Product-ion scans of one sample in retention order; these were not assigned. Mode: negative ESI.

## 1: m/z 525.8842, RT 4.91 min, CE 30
61.0766 , 11
61.9873 , 18
155.0066 , 12
182.8045 , 10
204.2200 , 12
210.2485 , 100
210.2611 , 61
210.2680 , 22
234.8786 , 13
296.2236 , 13
405.7625 , 10
501.1125 , 11
517.9733 , 11

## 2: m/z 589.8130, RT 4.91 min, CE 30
61.9873 , 100
109.0550 , 37
120.0115 , 34
174.8787 , 37
205.1963 , 33
249.9850 , 38

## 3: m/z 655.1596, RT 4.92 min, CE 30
91.0210 , 100
100.9328 , 9
115.9198 , 22
158.9746 , 12
165.0402 , 63
204.9991 , 6
212.0589 , 15
212.0709 , 55
218.8712 , 7
223.0281 , 24
267.7658 , 7
302.2003 , 6
343.9954 , 8
356.0828 , 8
565.1854 , 9

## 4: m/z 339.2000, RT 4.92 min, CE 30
50.9293 , 4
115.9189 , 4
170.1094 , 4
220.0955 , 4
339.1996 , 100

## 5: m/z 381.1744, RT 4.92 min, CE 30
73.0579 , 9
99.9248 , 37
115.9199 , 23
116.9276 , 92
308.1537 , 11
340.0634 , 11
381.1739 , 100

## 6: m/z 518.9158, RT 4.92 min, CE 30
50.9950 , 81
60.0501 , 80
67.9951 , 90
88.0969 , 77
162.1492 , 96
165.9542 , 85
172.8562 , 84
194.0327 , 89
240.1604 , 85
467.0406 , 79
477.1038 , 100
510.9748 , 88

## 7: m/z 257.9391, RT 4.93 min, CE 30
88.0028 , 3
94.0728 , 4
97.0787 , 3
128.0092 , 8
143.1698 , 3
155.8440 , 4
162.1397 , 3
171.9562 , 4
194.8120 , 3
257.9389 , 100

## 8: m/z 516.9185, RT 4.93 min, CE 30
81.8803 , 100
141.8619 , 83
162.2054 , 77
215.9285 , 90
445.4769 , 96
460.4366 , 80

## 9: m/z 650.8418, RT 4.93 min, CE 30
100.9326 , 93
115.9198 , 100
158.9747 , 58
224.1943 , 27
247.1535 , 24
263.2050 , 25
280.1287 , 25
313.6672 , 25
466.2137 , 24
518.5364 , 25

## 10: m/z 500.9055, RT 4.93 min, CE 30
75.9318 , 82
78.0619 , 95
86.0665 , 81
181.1789 , 86
192.0625 , 96
211.1125 , 85
245.0702 , 90
275.8055 , 90
375.8099 , 100
448.2818 , 84
470.9721 , 85

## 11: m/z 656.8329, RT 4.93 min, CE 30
52.0082 , 21
54.0392 , 24
91.0210 , 100
100.9327 , 41
115.9200 , 35
128.0092 , 28
165.0399 , 76
483.4880 , 31
485.5902 , 27
552.1754 , 29

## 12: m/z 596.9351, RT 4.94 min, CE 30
115.9196 , 9
121.9410 , 7
136.9683 , 6
158.9747 , 7
210.1860 , 100
306.1238 , 6
327.0923 , 8
333.1022 , 7
396.7658 , 6

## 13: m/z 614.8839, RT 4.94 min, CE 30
57.1316 , 19
59.0023 , 18
70.7312 , 19
74.2596 , 22
78.7406 , 19
84.4512 , 26
160.2263 , 19
162.1512 , 31
191.2942 , 22
245.3548 , 19
302.5958 , 100
492.3986 , 24

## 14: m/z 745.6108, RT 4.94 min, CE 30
180.0602 , 9
206.7820 , 9
211.0690 , 18
211.0801 , 100
351.2459 , 8
396.6902 , 8
462.3316 , 9
719.6772 , 9

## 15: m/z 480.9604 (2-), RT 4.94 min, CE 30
94.8526 , 25
101.9197 , 25
118.1433 , 20
119.9610 , 23
124.2112 , 21
141.0592 , 20
161.1814 , 23
162.1599 , 20
184.2622 , 20
214.4892 , 100
214.5021 , 50
235.3920 , 21
240.4528 , 22
302.5924 , 28
331.2308 , 22
520.5562 , 24
530.2045 , 24
593.4503 , 22
673.2354 , 32

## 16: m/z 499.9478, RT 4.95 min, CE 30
51.9348 , 19
53.0253 , 23
61.9773 , 21
61.9872 , 100
77.0849 , 26
96.1122 , 23
132.1094 , 25

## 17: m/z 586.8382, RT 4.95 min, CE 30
90.8939 , 72
130.9123 , 74
171.9876 , 79
193.0260 , 75
278.1211 , 100
288.1476 , 95
315.9700 , 90
467.8933 , 87
473.2922 , 79

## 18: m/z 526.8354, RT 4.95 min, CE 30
121.0041 , 75
204.0417 , 82
244.1932 , 85
272.2240 , 78
288.9864 , 79
290.2914 , 77
296.9211 , 90
310.2395 , 77
322.9802 , 84
396.0456 , 85
482.2398 , 100

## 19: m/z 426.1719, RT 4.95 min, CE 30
51.0682 , 8
54.0164 , 9
59.0127 , 10
72.9909 , 9
99.9246 , 21
100.9325 , 12
192.0278 , 9
193.0553 , 10
205.2267 , 10
210.8398 , 100
210.8525 , 14
216.9082 , 9
381.1729 , 15

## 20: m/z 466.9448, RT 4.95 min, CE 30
52.0667 , 73
58.8879 , 77
62.8874 , 98
70.9605 , 69
162.1803 , 100
185.1540 , 83
255.7562 , 80
273.9166 , 79
345.0385 , 79
373.1196 , 80
444.4792 , 90

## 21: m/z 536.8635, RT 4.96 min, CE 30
51.9296 , 82
120.0430 , 85
140.8246 , 85
222.7426 , 96
245.0468 , 100
341.0644 , 100
470.8471 , 94
512.2059 , 89

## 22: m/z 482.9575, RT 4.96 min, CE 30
54.4831 , 14
56.5429 , 15
71.6359 , 16
81.5685 , 14
84.4421 , 14
84.7521 , 15
93.4720 , 16
155.2732 , 15
210.6748 , 100
210.6877 , 99
264.0059 , 19
270.2291 , 16
302.5912 , 41

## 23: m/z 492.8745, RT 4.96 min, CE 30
115.0032 , 59
162.1711 , 67
467.8877 , 100
474.6945 , 76

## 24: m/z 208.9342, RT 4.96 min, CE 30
56.0088 , 37
80.0997 , 43
112.9846 , 100
125.9526 , 42
149.0088 , 44

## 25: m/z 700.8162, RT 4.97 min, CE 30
60.0334 , 43
115.9197 , 100
158.9746 , 91
162.1689 , 44

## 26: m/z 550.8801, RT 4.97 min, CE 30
53.9184 , 18
147.0460 , 14
156.9301 , 14
212.9801 , 100
250.2001 , 20
456.4479 , 16
516.9301 , 18
541.3105 , 18

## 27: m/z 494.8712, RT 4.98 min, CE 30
51.0033 , 88
142.0038 , 96
289.1583 , 98
355.7849 , 98
410.0794 , 100

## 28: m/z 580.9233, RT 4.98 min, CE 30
54.9196 , 7
69.7351 , 7
146.5446 , 6
156.2852 , 6
192.1819 , 6
210.2177 , 100
246.4516 , 6
302.5934 , 23

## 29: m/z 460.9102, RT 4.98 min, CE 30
76.1026 , 81
82.1110 , 78
90.0055 , 63
141.1396 , 83
142.0201 , 86
161.2030 , 81
205.9382 , 100
208.2500 , 71
426.4693 , 84
454.1785 , 79

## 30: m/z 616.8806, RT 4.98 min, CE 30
52.0215 , 9
100.9324 , 16
115.9196 , 20
153.0411 , 7
158.9748 , 12
210.1522 , 100
210.1648 , 36
210.1717 , 14

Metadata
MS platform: Thermo Q Exactive HF-X Orbitrap
Study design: Lipidomics of plasma lipoprotein fractions separated by size exclusion chromatography from transgenic mice carrying human PNPLA3 I148M or wild-type PNPLA3. The aim is to compare triglyceride abundance across VLDL fractions to assess VLDL secretion differences.
Run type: pooled QC
Method: reversed phase C30, polarity switching
This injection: chromatography: Reversed phase; Thermo Accucore C30 (150 x 2.1 mm, 2.6 µm); sample source: Plasma VLDL Fraction; sec fraction: QC Pool
Title: Lipidomics characterization from plasma VLDL fractions isolated from human PNPLA3 wild type and human PNPLA3(I148M) knock in mice.
